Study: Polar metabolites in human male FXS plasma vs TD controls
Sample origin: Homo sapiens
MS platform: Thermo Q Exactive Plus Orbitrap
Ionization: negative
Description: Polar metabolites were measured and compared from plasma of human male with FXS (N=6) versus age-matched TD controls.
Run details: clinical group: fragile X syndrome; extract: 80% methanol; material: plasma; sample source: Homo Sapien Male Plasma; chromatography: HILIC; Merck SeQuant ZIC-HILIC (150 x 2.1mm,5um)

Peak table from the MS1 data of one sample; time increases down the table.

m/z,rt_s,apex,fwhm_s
137.023,6,9.2e4,7
152.038,6,8.7e4,16
154.983,8,7.7e4,7
168.049,8,6.6e4,6
210.931,11,8.4e4,6
164.065,12,7.2e4,7
107.036,14,2.6e5,6
123.066,14,1.2e5,30
119.048,14,1.0e5,13
214.109,14,9.8e4,13
187.081,14,9.7e4,7
134.054,14,9.5e4,19
146.046,14,9.3e4,10
124.014,14,9.1e4,22
119.035,14,8.3e4,7
148.070,14,8.3e4,12
123.038,14,8.0e4,6
176.093,14,7.7e4,7
137.054,14,7.1e4,6
163.050,14,7.0e4,9
199.081,14,6.7e4,7
187.006,15,1.0e5,42
131.060,15,1.0e5,30
195.067,15,8.5e4,9
170.071,15,7.7e4,10
215.057,15,7.4e4,14
174.030,15,6.8e4,9
199.098,17,7.1e4,10
137.023,18,9.4e4,69
197.057,18,7.2e4,9
168.049,19,7.0e4,6
171.102,21,8.2e4,14
181.051,21,7.3e4,13
139.061,22,1.0e5,17
180.041,24,1.1e5,26
133.991,24,8.1e4,52
118.926,25,7.0e4,20
139.974,25,6.8e4,17
151.070,27,1.1e5,9
76.987,27,1.0e5,9
112.003,27,9.7e4,25
192.077,27,8.8e4,30
179.093,27,7.5e4,12
164.065,27,7.3e4,9
167.045,27,7.1e4,9
129.031,28,1.6e5,81
151.039,30,8.8e4,20
206.068,30,8.3e4,14
163.050,30,7.1e4,12
123.901,30,6.9e4,9
162.041,31,8.6e4,59
152.038,31,7.6e4,7
181.051,31,7.2e4,14
117.020,32,2.3e5,9
115.014,32,2.2e5,20
73.016,32,1.4e5,78
106.044,32,1.4e5,13
99.055,32,1.2e5,14
155.045,32,1.2e5,29
92.013,32,1.0e5,14
219.088,32,1.0e5,20
175.025,32,9.8e4,19
164.057,32,9.1e4,12
146.046,32,8.9e4,20
168.041,32,8.8e4,22
182.056,32,8.7e4,9
194.056,32,8.3e4,6
107.060,32,8.0e4,12
151.014,32,6.9e4,6
215.057,34,1.0e5,16
195.067,34,9.6e4,20
139.014,34,9.5e4,27
189.089,34,7.8e4,17
215.104,34,7.5e4,17
134.972,37,6.9e4,6
210.931,38,1.3e5,35
119.048,38,8.6e4,9
215.068,38,7.8e4,7
176.065,38,7.7e4,10
89.036,38,7.5e4,7
154.983,38,7.5e4,7
149.993,38,7.2e4,26
100.984,40,7.5e4,52
188.082,40,7.3e4,16
204.052,41,7.9e4,35
139.003,43,1.0e5,65
143.070,44,7.6e4,33
216.052,44,7.3e4,6
189.089,47,1.2e5,12
106.043,47,7.7e4,6
154.086,48,1.0e5,63
166.050,50,7.8e4,23
206.068,50,6.9e4,6
154.983,50,6.7e4,7
229.084,51,1.9e5,7
218.104,51,1.2e5,59
106.036,51,1.2e5,22
170.071,51,1.0e5,10
129.038,51,1.0e5,13
160.070,51,9.9e4,6
168.041,51,9.5e4,12
131.060,51,9.2e4,12
164.065,51,9.1e4,9
93.027,51,8.0e4,6
137.054,51,7.8e4,6
215.057,51,7.5e4,7
214.109,51,7.4e4,32
152.038,51,6.7e4,12
162.019,51,6.7e4,10
126.030,53,1.1e5,26
151.070,53,9.6e4,20
219.088,53,8.7e4,9
119.048,53,7.4e4,6
186.041,53,7.4e4,6
168.077,53,7.3e4,6
124.059,53,6.8e4,7
192.077,53,6.7e4,12
93.019,53,6.6e4,6
139.014,54,9.2e4,20
112.003,55,1.1e5,9
94.976,55,8.0e4,35
84.044,55,7.8e4,12
118.926,57,6.8e4,9
157.086,57,6.7e4,9
148.039,60,7.5e4,6
119.034,61,1.3e5,75
168.049,61,9.0e4,12
199.062,63,2.1e5,63
160.070,63,1.1e5,14
188.082,63,1.0e5,7
217.084,63,9.1e4,12
151.039,63,8.8e4,32
163.050,63,7.5e4,29
138.055,63,7.3e4,14
215.057,63,7.2e4,7
221.068,63,7.1e4,4
188.046,63,6.9e4,9
144.065,63,6.6e4,9
149.993,66,7.4e4,16
99.924,66,7.2e4,6
134.972,67,7.3e4,20
189.089,68,8.4e4,19
115.014,70,2.5e5,10
84.019,70,1.6e5,16
121.003,70,1.4e5,40
119.035,70,1.2e5,7
146.046,70,1.2e5,16
109.051,70,1.1e5,19
154.061,70,1.1e5,22
152.082,70,1.1e5,13
174.041,70,1.1e5,10
137.054,70,1.1e5,14
125.071,70,1.0e5,29
180.041,70,9.9e4,9
151.070,70,9.9e4,19
181.072,70,9.1e4,6
110.071,70,8.4e4,7
186.041,70,8.1e4,26
220.083,70,8.1e4,19
175.025,70,8.0e4,10
181.051,70,7.5e4,12
94.982,70,7.1e4,6
161.035,70,7.0e4,16
127.014,70,6.7e4,9
117.020,71,2.5e5,7
100.998,71,1.7e5,9
124.014,71,1.0e5,32
164.057,71,9.7e4,6
72.008,71,9.5e4,10
187.081,71,9.1e4,36
144.044,71,6.9e4,9
197.057,73,8.9e4,25
126.030,73,8.5e4,13
164.034,73,8.3e4,26
107.060,73,7.5e4,7
129.038,74,9.1e4,37
206.068,74,7.1e4,16
127.039,74,7.0e4,10
199.098,74,6.7e4,10
164.065,76,6.7e4,9
170.071,77,1.5e5,13
222.078,77,1.2e5,6
121.059,77,1.2e5,19
195.067,77,1.1e5,17
219.088,77,9.9e4,25
149.071,77,9.9e4,81
133.991,77,8.0e4,29
167.045,77,7.6e4,23
176.093,77,7.1e4,19
139.061,79,6.9e4,6
97.028,80,3.2e5,88
148.039,80,7.0e4,6
150.055,80,6.9e4,7
89.036,81,9.5e4,27
166.050,83,8.3e4,49
84.044,83,7.9e4,25
124.059,83,7.5e4,12
149.993,83,7.5e4,10
115.029,84,1.5e5,22
100.998,84,1.2e5,10
